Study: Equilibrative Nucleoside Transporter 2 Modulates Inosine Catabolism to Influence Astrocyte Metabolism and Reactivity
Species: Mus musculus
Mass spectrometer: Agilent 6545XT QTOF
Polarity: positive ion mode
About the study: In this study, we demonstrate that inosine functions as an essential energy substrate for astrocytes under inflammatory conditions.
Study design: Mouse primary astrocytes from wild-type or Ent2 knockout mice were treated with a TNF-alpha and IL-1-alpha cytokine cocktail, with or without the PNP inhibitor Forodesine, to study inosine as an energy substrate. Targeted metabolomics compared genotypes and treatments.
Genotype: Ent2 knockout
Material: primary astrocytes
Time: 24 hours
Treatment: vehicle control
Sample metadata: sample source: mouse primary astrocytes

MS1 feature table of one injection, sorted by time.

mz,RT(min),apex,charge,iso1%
254.004,1.07,6.4e2,-,-
299.093,1.07,4.2e2,-,-
72.081,1.07,2.8e2,-,-
283.949,1.11,3.9e2,-,-
434.312,1.11,3.4e2,-,-
88.076,1.11,3.1e2,-,-
116.071,1.12,4.4e2,-,-
203.976,1.12,3.9e2,-,-
168.011,1.12,3.7e2,-,-
284.178,1.12,3.0e2,-,-
158.165,1.12,3.0e2,-,-
130.159,1.13,1.2e3,-,-
366.000,1.13,1.0e3,-,-
286.997,1.13,6.9e2,-,-
143.082,1.13,5.5e2,-,-
227.181,1.13,5.0e2,-,-
402.071,1.13,3.5e2,-,-
404.087,1.13,3.0e2,-,-
84.045,1.13,2.4e2,-,-
157.096,1.14,1.4e3,-,-
314.062,1.14,4.0e2,-,-
95.060,1.14,3.5e2,-,-
227.223,1.14,9.7e2,-,-
386.083,1.14,6.2e2,-,-
196.126,1.15,4.6e2,-,-
223.977,1.15,4.3e2,-,-
138.938,1.15,4.0e2,-,-
399.346,1.17,6.4e2,-,-
425.362,1.18,4.0e2,-,-
251.981,1.18,3.6e2,-,-
316.078,1.19,3.3e2,-,-
113.060,1.19,7.8e2,-,-
139.051,1.19,4.7e2,-,-
155.070,1.19,3.8e2,-,-
731.836,1.19,2.9e2,-,-
726.881,1.20,6.0e2,-,-
111.044,1.20,5.3e2,-,-
133.101,1.20,3.4e2,-,-
215.126,1.21,9.1e2,-,-
373.937,1.21,6.2e2,-,-
492.916,1.21,3.6e2,-,-
149.096,1.21,3.0e2,-,-
155.946,1.22,1.3e3,-,-
375.935,1.22,5.9e2,-,-
728.878,1.22,4.7e2,-,-
211.134,1.22,4.4e2,-,-
485.964,1.22,4.3e2,-,-
239.127,1.22,3.3e2,-,-
724.884,1.22,3.1e2,-,-
245.102,1.22,3.0e2,-,-
747.810,1.22,2.9e2,-,-
139.972,1.23,8.7e2,-,-
198.127,1.23,4.9e2,-,-
101.040,1.23,4.8e2,-,-
490.920,1.23,3.9e2,-,-
391.909,1.23,3.7e2,-,-
758.219,1.23,2.9e2,-,-
396.864,1.23,2.3e2,-,-
387.101,1.24,1.5e3,-,-
83.050,1.24,1.3e3,-,-
111.080,1.24,8.9e2,-,-
317.174,1.24,5.4e2,-,-
100.952,1.24,5.4e2,-,-
172.111,1.24,4.6e2,-,-
389.911,1.24,4.1e2,-,-
212.164,1.24,3.5e2,-,-
206.190,1.24,3.5e2,-,-
166.061,1.24,3.3e2,-,-
491.357,1.24,3.0e2,-,-
197.118,1.24,2.7e2,-,-
106.066,1.24,1.6e3,-,-
139.075,1.24,1.2e3,-,-
59.049,1.24,9.9e2,-,-
178.122,1.24,7.8e2,-,-
115.076,1.24,6.9e2,-,-
159.059,1.24,6.5e2,-,-
374.945,1.24,6.4e2,-,-
218.211,1.24,5.3e2,-,-
166.122,1.24,5.3e2,-,-
203.977,1.24,5.0e2,-,-
262.180,1.24,4.6e2,-,-
684.200,1.24,3.4e2,-,-
185.117,1.24,3.2e2,-,-
86.970,1.24,2.8e2,-,-
235.019,1.25,1.3e3,-,-
134.096,1.25,1.3e3,-,-
178.158,1.25,1.3e3,-,-
196.133,1.25,8.9e2,-,-
118.013,1.25,7.9e2,-,-
176.143,1.25,7.1e2,-,-
93.070,1.25,6.6e2,-,-
176.876,1.25,5.8e2,-,-
208.170,1.25,5.8e2,-,-
226.158,1.25,5.7e2,-,-
109.076,1.25,5.7e2,-,-
90.091,1.25,5.1e2,-,-
157.943,1.25,4.4e2,-,-
220.206,1.25,3.7e2,-,-
316.321,1.25,3.7e2,-,-
165.091,1.25,3.5e2,-,-
204.139,1.25,3.4e2,-,-
135.117,1.25,3.3e2,-,-
461.043,1.26,1.6e3,-,-
288.289,1.26,1.5e3,1,21
102.091,1.26,1.4e3,-,-
103.086,1.26,1.3e3,-,-
167.107,1.26,1.1e3,-,-
212.143,1.26,1.0e3,-,-
84.003,1.26,8.5e2,-,-
124.111,1.26,7.3e2,-,-
214.144,1.26,7.0e2,-,-
248.052,1.26,6.8e2,-,-
346.125,1.26,6.7e2,-,-
169.086,1.26,6.4e2,-,-
483.024,1.26,6.3e2,-,-
390.918,1.26,6.3e2,-,-
107.085,1.26,6.2e2,-,-
198.113,1.26,6.2e2,-,-
135.104,1.26,5.9e2,-,-
181.123,1.26,5.8e2,-,-
180.102,1.26,5.5e2,-,-
94.065,1.26,5.2e2,-,-
144.082,1.26,4.8e2,-,-
205.134,1.26,4.5e2,-,-
226.144,1.26,4.2e2,-,-
255.195,1.26,3.7e2,-,-
70.995,1.26,3.6e2,-,-
242.134,1.26,3.2e2,-,-
190.124,1.26,2.9e2,-,-
392.915,1.26,2.8e2,-,-
244.021,1.26,2.5e2,-,-
124.087,1.27,1.5e3,-,-
237.195,1.27,1.2e3,-,-
182.153,1.27,1.1e3,-,-
216.123,1.27,1.0e3,-,-
128.107,1.27,9.5e2,-,-
101.060,1.27,8.2e2,-,-
109.101,1.27,8.1e2,-,-
99.044,1.27,6.7e2,-,-
161.107,1.27,5.8e2,-,-
191.155,1.27,5.6e2,-,-
238.181,1.27,5.4e2,-,-
164.107,1.27,5.4e2,-,-
172.096,1.27,5.0e2,-,-
168.138,1.27,4.9e2,-,-
141.091,1.27,4.9e2,-,-
186.113,1.27,4.3e2,-,-
240.196,1.27,4.0e2,-,-
55.990,1.27,3.9e2,-,-
208.132,1.27,3.1e2,-,-
376.942,1.27,2.8e2,-,-
95.086,1.28,1.1e3,-,-
114.092,1.28,9.0e2,-,-
140.107,1.28,6.7e2,-,-
96.080,1.28,5.9e2,-,-
189.999,1.28,5.6e2,-,-
222.149,1.28,5.5e2,-,-
126.091,1.28,5.0e2,-,-
55.054,1.28,4.9e2,-,-
168.102,1.28,4.7e2,-,-
265.133,1.28,4.5e2,-,-
212.127,1.28,4.5e2,-,-
291.145,1.28,3.4e2,-,-
182.118,1.28,3.1e2,-,-
281.160,1.29,1.5e3,-,-
736.430,1.29,1.4e3,-,-
321.130,1.29,1.4e3,-,-
740.462,1.29,1.4e3,-,-
153.138,1.29,1.4e3,-,-
253.164,1.29,1.4e3,-,-
148.043,1.29,1.2e3,-,-
95.060,1.29,1.2e3,-,-
203.109,1.29,1.1e3,-,-
110.059,1.29,1.0e3,-,-
249.135,1.29,9.9e2,-,-
87.044,1.29,9.7e2,-,-
246.206,1.29,8.3e2,-,-
96.045,1.29,7.9e2,-,-
98.006,1.29,7.8e2,-,-
112.076,1.29,6.9e2,-,-
131.082,1.29,6.3e2,-,-
229.064,1.29,5.9e2,-,-
318.300,1.29,5.9e2,-,-
171.988,1.29,5.7e2,-,-
168.123,1.29,4.9e2,-,-
236.165,1.29,4.0e2,-,-
295.152,1.29,3.5e2,-,-
393.209,1.29,1.4e3,-,-
336.974,1.29,1.4e3,-,-
256.175,1.29,1.4e3,-,-
114.057,1.29,1.3e3,-,-
343.295,1.29,1.3e3,-,-
131.028,1.29,1.2e3,-,-
329.008,1.29,1.1e3,-,-
168.065,1.29,1.1e3,-,-
255.954,1.29,9.9e2,-,-
98.060,1.29,9.8e2,-,-
106.032,1.29,9.0e2,-,-
60.056,1.29,9.0e2,-,-
197.968,1.29,8.7e2,-,-
437.235,1.29,8.5e2,-,-
297.136,1.29,6.8e2,-,-
169.133,1.29,6.7e2,-,-
93.011,1.29,6.6e2,-,-
158.027,1.29,6.4e2,-,-
127.086,1.29,5.8e2,-,-
281.004,1.29,5.8e2,-,-
78.034,1.29,5.6e2,-,-
166.086,1.29,4.2e2,-,-
197.075,1.29,4.0e2,-,-
463.040,1.29,4.0e2,-,-
145.031,1.30,1.2e3,-,-
453.343,1.30,1.1e3,-,-
75.027,1.30,8.3e2,-,-
182.190,1.30,7.2e2,-,-
88.022,1.30,6.3e2,-,-
444.117,1.30,6.2e2,-,-
92.024,1.30,5.3e2,-,-
90.012,1.31,1.0e3,-,-
103.955,1.31,1.0e3,-,-
299.986,1.31,7.2e2,-,-
272.975,1.31,5.9e2,-,-
113.071,1.31,5.1e2,-,-
140.937,1.31,4.1e2,-,-
199.054,1.32,7.2e2,-,-
138.938,1.32,6.9e2,-,-
285.098,1.32,6.3e2,-,-
253.202,1.33,9.3e2,-,-
108.989,1.33,6.9e2,-,-
290.931,1.33,5.7e2,-,-
168.011,1.33,5.6e2,-,-
250.990,1.33,5.5e2,-,-
105.954,1.33,5.3e2,-,-
318.939,1.33,2.9e2,-,-
282.191,1.34,9.9e2,-,-
251.126,1.34,4.9e2,-,-
132.065,1.34,1.2e3,-,-
100.040,1.34,7.6e2,-,-
128.070,1.34,7.3e2,-,-
124.025,1.34,4.3e2,-,-
118.122,1.34,2.8e2,-,-
267.146,1.35,7.4e2,-,-
313.185,1.35,3.8e2,-,-
562.342,1.36,1.4e3,2,45
672.407,1.36,1.1e3,2,59
518.316,1.36,7.3e2,2,48
146.081,1.36,6.5e2,-,-
109.064,1.36,5.5e2,-,-
155.070,1.36,5.1e2,-,-
738.446,1.36,4.7e2,-,-
247.114,1.36,4.3e2,-,-
83.085,1.36,3.6e2,-,-
606.368,1.37,1.4e3,2,67
584.356,1.37,1.4e3,2,55
650.394,1.37,1.1e3,2,61
628.381,1.37,1.1e3,2,69
540.330,1.37,8.9e2,2,55
694.420,1.37,7.2e2,2,71
225.132,1.37,7.0e2,-,-
269.160,1.37,4.6e2,-,-
496.303,1.37,3.8e2,-,-
198.186,1.38,9.9e2,-,-
244.190,1.38,8.7e2,-,-
227.164,1.38,7.0e2,-,-
716.433,1.38,6.4e2,2,73
208.169,1.38,5.3e2,-,-
144.065,1.38,4.8e2,-,-
413.265,1.38,3.5e2,-,-
760.459,1.38,3.5e2,-,-
206.102,1.39,7.6e2,-,-
223.977,1.39,5.4e2,-,-
291.142,1.39,4.6e2,-,-
209.154,1.39,4.3e2,-,-
376.258,1.39,2.9e2,-,-
201.102,1.39,1.6e3,-,-
203.139,1.39,7.4e2,-,-
211.133,1.39,3.6e2,-,-
165.092,1.39,3.2e2,-,-
425.362,1.40,4.0e2,-,-
447.344,1.40,4.0e2,-,-
276.977,1.41,3.6e2,-,-
86.060,1.42,1.5e3,-,-
222.113,1.42,5.1e2,-,-
166.086,1.42,4.1e2,-,-
174.044,1.42,3.9e2,-,-
148.097,1.42,3.8e2,-,-
199.191,1.42,3.2e2,-,-
239.127,1.42,2.7e2,-,-
102.012,1.43,6.1e2,-,-
288.217,1.43,5.6e2,-,-
203.049,1.43,5.6e2,-,-
137.097,1.43,3.4e2,-,-
355.040,1.43,3.3e2,-,-
185.118,1.43,2.6e2,-,-
74.060,1.44,1.1e3,-,-
183.102,1.44,5.9e2,-,-
391.284,1.44,4.4e2,-,-
211.119,1.44,4.2e2,-,-
179.106,1.44,3.9e2,-,-
255.090,1.44,3.8e2,-,-
141.065,1.44,3.5e2,-,-
269.059,1.44,3.2e2,-,-
191.071,1.44,6.3e2,-,-
195.100,1.44,5.7e2,-,-
127.112,1.44,4.0e2,-,-
82.998,1.44,4.0e2,-,-
271.075,1.44,3.8e2,-,-
251.981,1.44,2.9e2,-,-
104.071,1.45,1.0e3,-,-
155.107,1.45,3.8e2,-,-
277.085,1.45,3.3e2,-,-
193.122,1.45,3.2e2,-,-
404.087,1.46,8.6e2,-,-
139.075,1.46,7.0e2,-,-
252.157,1.46,6.2e2,-,-
308.139,1.46,4.2e2,-,-
202.106,1.46,2.9e2,-,-
135.081,1.46,2.5e2,-,-
154.086,1.46,2.5e2,-,-
383.990,1.47,1.1e3,-,-
212.165,1.47,7.1e2,-,-
461.133,1.47,5.8e2,-,-
153.091,1.47,5.5e2,-,-
226.929,1.47,3.7e2,-,-
116.071,1.47,3.2e2,-,-
134.082,1.48,1.2e3,-,-
336.974,1.48,9.7e2,-,-
139.051,1.48,5.4e2,-,-
203.089,1.49,3.2e2,-,-
288.174,1.49,6.3e2,-,-
421.328,1.49,6.0e2,-,-
449.358,1.49,4.3e2,-,-
546.999,1.49,4.0e2,-,-
209.989,1.49,3.2e2,-,-
133.015,1.50,1.2e3,-,-
88.076,1.51,1.1e3,-,-
241.030,1.51,9.4e2,-,-
106.087,1.51,5.4e2,-,-
165.999,1.51,4.8e2,-,-
467.246,1.51,4.7e2,-,-
265.031,1.51,4.1e2,-,-
286.992,1.51,3.9e2,-,-
562.973,1.51,3.0e2,-,-
151.116,1.52,1.2e3,-,-
263.013,1.52,9.1e2,-,-
525.017,1.52,4.7e2,-,-
85.910,1.52,4.7e2,-,-
134.007,1.53,1.1e3,-,-
503.036,1.53,2.9e2,-,-
306.977,1.54,5.8e2,-,-
322.950,1.54,4.0e2,-,-
159.007,1.54,2.5e2,-,-
129.023,1.54,1.4e3,-,-
213.032,1.54,8.8e2,-,-
113.115,1.55,2.6e2,-,-
143.117,1.56,6.0e2,-,-
94.065,1.59,4.1e2,-,-
168.065,1.59,8.0e2,-,-
184.180,1.61,3.2e2,-,-
98.060,1.62,4.4e2,-,-
198.149,1.63,3.5e2,-,-
124.025,1.64,3.7e2,-,-
56.049,1.64,2.7e2,-,-
110.059,1.64,5.2e2,-,-
123.092,1.64,4.0e2,-,-
149.082,1.65,4.2e2,-,-
107.086,1.65,3.7e2,-,-
250.891,1.65,3.7e2,-,-
80.050,1.66,1.5e3,-,-
166.086,1.66,2.9e2,-,-
181.123,1.67,4.2e2,-,-
170.119,1.68,2.8e2,-,-
109.101,1.69,5.5e2,-,-
155.108,1.69,3.3e2,-,-
127.086,1.69,2.6e2,-,-
124.076,1.70,8.2e2,-,-
234.917,1.70,3.5e2,-,-
134.060,1.70,3.2e2,-,-
160.901,1.71,8.0e2,-,-
112.095,1.71,5.1e2,-,-
85.065,1.71,3.7e2,-,-
178.134,1.72,1.4e3,-,-
200.037,1.73,8.3e2,-,-
98.975,1.74,1.4e3,-,-
169.133,1.74,4.5e2,-,-
95.060,1.74,4.1e2,-,-
195.137,1.75,3.9e2,-,-
196.082,1.76,1.1e3,-,-
103.955,1.76,1.1e3,-,-
248.063,1.76,5.9e2,-,-
88.022,1.76,5.8e2,-,-
124.025,1.76,3.8e2,-,-
96.045,1.76,3.3e2,-,-
239.127,1.76,3.1e2,-,-
153.091,1.77,5.1e2,-,-
101.108,1.77,4.2e2,-,-
107.070,1.77,3.8e2,-,-
85.028,1.77,2.9e2,-,-
77.038,1.78,1.0e3,-,-
105.954,1.78,5.2e2,-,-
